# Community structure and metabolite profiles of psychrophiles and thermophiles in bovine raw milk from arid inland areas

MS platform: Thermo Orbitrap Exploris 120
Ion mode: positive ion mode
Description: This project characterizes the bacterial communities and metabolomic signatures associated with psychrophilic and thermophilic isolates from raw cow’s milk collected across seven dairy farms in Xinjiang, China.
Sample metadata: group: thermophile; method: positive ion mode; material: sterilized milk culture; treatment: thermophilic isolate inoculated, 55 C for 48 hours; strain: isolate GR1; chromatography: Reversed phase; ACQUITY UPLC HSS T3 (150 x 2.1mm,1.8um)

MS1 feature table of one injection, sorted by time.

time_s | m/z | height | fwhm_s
426 | 613.484 | 2.0e5 | 5
426 | 621.712 | 1.8e5 | 3
426 | 180.990 | 1.5e5 | 4
426 | 124.081 | 1.8e5 | 3
427 | 849.002 | 3.1e5 | 5
427 | 205.196 | 2.7e5 | 3
427 | 738.549 | 2.3e5 | 7
427 | 920.590 | 1.9e5 | 4
427 | 596.170 | 1.9e5 | 5
427 | 715.429 | 1.8e5 | 3
427 | 783.810 | 2.0e5 | 3
427 | 186.981 | 1.9e5 | 4
427 | 294.280 | 1.9e5 | 3
427 | 784.060 | 1.9e5 | 2
427 | 376.204 | 1.4e5 | 2
427 | 457.315 | 1.4e5 | 2
427 | 628.501 | 1.3e5 | 3
427 | 843.413 | 2.7e5 | 8
427 | 615.141 | 1.9e5 | 3
427 | 717.447 | 1.6e5 | 5
427 | 355.071 | 1.4e5 | 4
427 | 857.210 | 1.4e5 | 3
428 | 594.684 | 2.0e5 | 4
428 | 859.820 | 2.8e5 | 1
428 | 776.575 | 2.7e5 | 5
428 | 849.633 | 2.5e5 | 3
428 | 777.367 | 2.5e5 | 2
428 | 782.823 | 1.8e5 | 2
428 | 565.568 | 1.8e5 | 18
428 | 763.381 | 1.6e5 | 8
428 | 284.332 | 1.2e5 | 1
428 | 586.324 | 3.4e5 | 5
428 | 424.250 | 2.5e5 | 2
428 | 242.249 | 2.4e5 | 6
428 | 224.129 | 1.8e5 | 5
428 | 676.499 | 1.8e5 | 5
428 | 137.108 | 1.4e5 | 2
428 | 685.514 | 1.2e5 | 3
429 | 723.389 | 3.4e5 | 3
429 | 111.522 | 2.6e5 | 4
